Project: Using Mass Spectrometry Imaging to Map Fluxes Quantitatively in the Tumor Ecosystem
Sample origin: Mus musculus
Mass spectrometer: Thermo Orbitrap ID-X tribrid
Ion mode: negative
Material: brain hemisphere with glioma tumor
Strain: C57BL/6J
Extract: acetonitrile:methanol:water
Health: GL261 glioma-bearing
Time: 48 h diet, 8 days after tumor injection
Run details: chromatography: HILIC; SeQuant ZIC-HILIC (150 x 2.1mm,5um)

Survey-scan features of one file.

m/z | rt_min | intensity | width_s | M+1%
90.028 | 9.16 | 4.7e3 | 9 | -
590.066 | 9.16 | 3.8e3 | 13 | -
207.015 | 9.19 | 4.2e3 | 21 | -
92.025 | 9.19 | 3.3e3 | 40 | -
629.984 | 9.19 | 2.8e3 | 17 | -
74.025 | 9.19 | 2.7e3 | 17 | -
148.040 | 9.19 | 2.5e3 | 23 | -
237.007 | 9.19 | 1.9e3 | 9 | -
338.989 | 9.23 | 1.2e4 | 11 | -
83.025 | 9.23 | 6.8e3 | 11 | -
521.985 | 9.23 | 6.7e3 | 8 | -
87.009 | 9.23 | 5.5e3 | 23 | -
173.495 | 9.23 | 5.4e3 | 17 | -
275.882 | 9.23 | 5.1e3 | 87 | -
168.991 | 9.23 | 4.0e3 | 10 | -
272.888 | 9.23 | 2.7e3 | 40 | -
514.953 | 9.23 | 2.6e3 | 13 | -
91.031 | 9.26 | 4.2e3 | 13 | -
75.962 | 9.26 | 3.9e3 | 11 | -
87.003 | 9.26 | 2.4e3 | 15 | -
107.934 | 9.26 | 2.4e3 | 57 | -
96.977 | 9.29 | 5.7e3 | 109 | -
98.025 | 9.29 | 4.5e3 | 13 | -
75.009 | 9.29 | 3.4e3 | 15 | -
96.009 | 9.29 | 2.4e3 | 46 | -
95.980 | 9.32 | 8.6e3 | 37 | -
560.839 | 9.32 | 2.7e3 | 31 | -
102.056 | 9.32 | 2.5e3 | 10 | -
116.035 | 9.32 | 2.1e3 | 52 | -
154.947 | 9.32 | 2.1e3 | 30 | -
76.969 | 9.35 | 8.6e3 | 10 | -
234.920 | 9.35 | 7.3e3 | 58 | -
351.924 | 9.35 | 4.4e3 | 139 | -
570.848 | 9.35 | 4.2e3 | 36 | -
461.867 | 9.35 | 2.8e3 | 23 | -
326.845 | 9.35 | 2.5e3 | 36 | -
124.040 | 9.35 | 2.2e3 | 56 | -
358.906 | 9.35 | 2.0e3 | 82 | -
231.015 | 9.35 | 1.9e3 | 10 | -
158.950 | 9.39 | 6.3e3 | 35 | -
550.832 | 9.39 | 6.0e3 | 25 | -
105.936 | 9.39 | 4.3e3 | 10 | -
125.900 | 9.39 | 3.5e3 | 21 | -
724.828 | 9.39 | 3.3e3 | 17 | -
116.072 | 9.39 | 2.5e3 | 73 | -
179.056 | 9.39 | 2.4e3 | 15 | -
93.001 | 9.42 | 3.0e4 | 19 | -
86.975 | 9.42 | 2.4e4 | 99 | -
100.986 | 9.42 | 6.2e3 | 10 | -
87.009 | 9.42 | 4.5e3 | 8 | -
272.934 | 9.42 | 3.7e3 | 128 | -
80.965 | 9.42 | 3.0e3 | 12 | -
74.025 | 9.42 | 2.9e3 | 10 | -
608.884 | 9.42 | 2.9e3 | 29 | -
392.877 | 9.45 | 2.3e4 | 196 | 7
166.054 | 9.45 | 7.5e3 | 14 | -
88.040 | 9.45 | 6.7e3 | 63 | -
138.935 | 9.45 | 6.6e3 | 111 | -
157.123 | 9.45 | 5.7e3 | 40 | -
134.047 | 9.45 | 5.5e3 | 87 | -
549.849 | 9.45 | 4.2e3 | 21 | -
85.030 | 9.45 | 3.9e3 | 40 | -
121.041 | 9.45 | 3.5e3 | 54 | -
148.040 | 9.45 | 2.9e3 | 17 | -
572.812 | 9.48 | 5.8e3 | 38 | -
281.340 | 9.48 | 5.0e3 | 17 | -
90.971 | 9.48 | 4.6e3 | 27 | -
91.040 | 9.48 | 2.8e3 | 14 | -
179.056 | 9.48 | 2.7e3 | 8 | -
760.901 | 9.48 | 2.4e3 | 25 | -
351.311 | 9.48 | 2.1e3 | 12 | -
118.918 | 9.48 | 1.9e3 | 14 | -
194.906 | 9.51 | 3.3e4 | 14 | -
350.914 | 9.51 | 1.6e4 | 29 | -
99.926 | 9.51 | 1.2e4 | 27 | -
174.988 | 9.51 | 9.4e3 | 10 | -
116.927 | 9.51 | 8.6e3 | 10 | -
195.906 | 9.51 | 4.3e3 | 17 | -
274.877 | 9.51 | 3.6e3 | 14 | -
154.947 | 9.51 | 3.2e3 | 12 | -
142.051 | 9.55 | 2.4e3 | 51 | -
87.003 | 9.55 | 2.3e3 | 23 | -
92.022 | 9.58 | 7.7e3 | 44 | -
96.960 | 9.58 | 6.5e3 | 19 | -
105.936 | 9.58 | 5.0e3 | 8 | -
75.962 | 9.58 | 4.8e3 | 23 | -
99.020 | 9.58 | 4.0e3 | 15 | -
174.964 | 9.58 | 2.5e3 | 12 | -
117.019 | 9.58 | 2.0e3 | 37 | -
174.966 | 9.58 | 2.0e3 | 14 | -
115.040 | 9.58 | 1.9e3 | 52 | -
91.031 | 9.61 | 4.8e3 | 23 | -
93.019 | 9.61 | 4.8e3 | 62 | -
88.988 | 9.61 | 3.9e3 | 14 | -
98.025 | 9.64 | 5.0e3 | 60 | -
102.056 | 9.64 | 3.2e3 | 29 | -
93.009 | 9.64 | 2.2e3 | 50 | -
179.056 | 9.64 | 2.0e3 | 14 | -
194.906 | 9.68 | 2.0e4 | 10 | -
112.937 | 9.68 | 4.9e3 | 12 | -
91.040 | 9.68 | 2.6e3 | 8 | -
172.958 | 9.68 | 2.4e3 | 8 | -
77.970 | 9.68 | 2.4e3 | 23 | -
88.040 | 9.71 | 5.9e3 | 14 | -
157.123 | 9.71 | 4.9e3 | 21 | -
118.918 | 9.71 | 2.2e3 | 19 | -
760.905 | 9.71 | 2.0e3 | 12 | -
92.025 | 9.74 | 3.0e3 | 14 | -
96.009 | 9.74 | 2.3e3 | 33 | -
125.900 | 9.74 | 2.2e3 | 8 | -
594.793 | 9.74 | 2.1e3 | 46 | -
112.937 | 9.77 | 1.8e4 | 8 | -
480.032 | 9.77 | 6.1e3 | 8 | -
123.902 | 9.77 | 5.4e3 | 19 | -
286.057 | 9.77 | 5.3e3 | 10 | -
304.067 | 9.77 | 5.0e3 | 8 | -
96.960 | 9.77 | 4.8e3 | 8 | -
200.953 | 9.77 | 3.5e3 | 158 | -
103.039 | 9.80 | 2.7e4 | 8 | -
91.040 | 9.80 | 3.0e3 | 27 | -
74.025 | 9.80 | 2.3e3 | 18 | -
93.001 | 9.84 | 3.1e4 | 29 | -
272.883 | 9.84 | 4.0e3 | 27 | -
172.958 | 9.84 | 3.7e3 | 23 | -
106.965 | 9.84 | 2.3e3 | 49 | -
124.040 | 9.84 | 2.0e3 | 10 | -
126.905 | 9.87 | 1.4e4 | 391 | -
320.062 | 9.87 | 1.3e4 | 12 | 12
133.014 | 9.87 | 9.0e3 | 18 | -
123.902 | 9.87 | 6.9e3 | 10 | -
328.089 | 9.87 | 6.9e3 | 10 | -
496.027 | 9.87 | 6.0e3 | 12 | 14
327.086 | 9.87 | 5.3e3 | 10 | -
75.962 | 9.87 | 4.8e3 | 19 | -
302.052 | 9.87 | 4.8e3 | 12 | -
329.093 | 9.87 | 4.6e3 | 12 | -
325.079 | 9.87 | 4.5e3 | 8 | -
326.082 | 9.87 | 3.9e3 | 10 | -
330.096 | 9.87 | 3.5e3 | 10 | -
505.057 | 9.87 | 2.9e3 | 8 | 46
503.050 | 9.87 | 2.9e3 | 8 | -
193.026 | 9.87 | 2.8e3 | 12 | -
504.054 | 9.87 | 2.6e3 | 10 | -
311.082 | 9.87 | 2.6e3 | 8 | -
148.040 | 9.87 | 2.5e3 | 14 | -
331.099 | 9.87 | 2.5e3 | 8 | -
502.046 | 9.87 | 2.4e3 | 10 | -
307.069 | 9.87 | 2.0e3 | 8 | -
324.076 | 9.87 | 2.0e3 | 10 | -
608.884 | 9.90 | 3.7e3 | 31 | -
724.832 | 9.90 | 3.2e3 | 29 | -
560.836 | 9.90 | 3.1e3 | 18 | -
760.899 | 9.90 | 1.9e3 | 21 | -
192.023 | 9.93 | 2.8e3 | 27 | -
327.840 | 9.93 | 2.7e3 | 20 | -
125.900 | 9.93 | 2.2e3 | 14 | -
87.003 | 9.93 | 2.2e3 | 18 | -
105.936 | 9.97 | 6.6e3 | 23 | -
83.025 | 9.97 | 6.3e3 | 20 | -
594.794 | 9.97 | 2.7e3 | 39 | -
244.871 | 9.97 | 1.9e3 | 41 | -
548.867 | 10.00 | 2.0e4 | 218 | -
350.913 | 10.00 | 1.2e4 | 16 | -
234.920 | 10.00 | 6.2e3 | 8 | -
144.975 | 10.00 | 3.7e3 | 31 | -
130.087 | 10.00 | 3.5e3 | 93 | -
99.020 | 10.00 | 3.3e3 | 27 | -
162.982 | 10.00 | 2.4e3 | 81 | -
93.009 | 10.00 | 2.3e3 | 20 | -
118.918 | 10.00 | 2.3e3 | 49 | -
592.830 | 10.00 | 2.0e3 | 55 | -
117.929 | 10.03 | 5.8e3 | 8 | -
549.849 | 10.03 | 4.2e3 | 148 | -
116.035 | 10.03 | 2.1e3 | 60 | -
92.022 | 10.06 | 7.1e3 | 14 | -
196.976 | 10.06 | 4.3e3 | 12 | -
560.840 | 10.06 | 3.1e3 | 53 | -
215.937 | 10.06 | 2.9e3 | 113 | -
637.832 | 10.06 | 1.9e3 | 14 | -
550.831 | 10.10 | 6.2e3 | 86 | -
87.009 | 10.10 | 5.0e3 | 45 | -
195.033 | 10.10 | 3.4e3 | 14 | -
197.040 | 10.10 | 2.5e3 | 29 | -
434.833 | 10.10 | 2.5e3 | 55 | -
97.041 | 10.10 | 1.9e3 | 27 | -
96.960 | 10.13 | 7.1e3 | 37 | -
726.796 | 10.13 | 3.9e3 | 62 | 23
107.934 | 10.13 | 3.7e3 | 58 | -
724.831 | 10.13 | 3.6e3 | 37 | -
75.009 | 10.13 | 3.6e3 | 51 | -
74.025 | 10.13 | 2.9e3 | 10 | -
96.970 | 10.16 | 5.3e3 | 10 | -
173.495 | 10.16 | 5.2e3 | 72 | -
85.030 | 10.16 | 4.1e3 | 18 | -
148.040 | 10.16 | 3.0e3 | 33 | -
125.900 | 10.16 | 2.8e3 | 10 | -
124.040 | 10.16 | 1.9e3 | 31 | -
350.914 | 10.20 | 1.6e4 | 20 | -
234.920 | 10.20 | 8.6e3 | 12 | -
121.041 | 10.20 | 3.5e3 | 63 | -
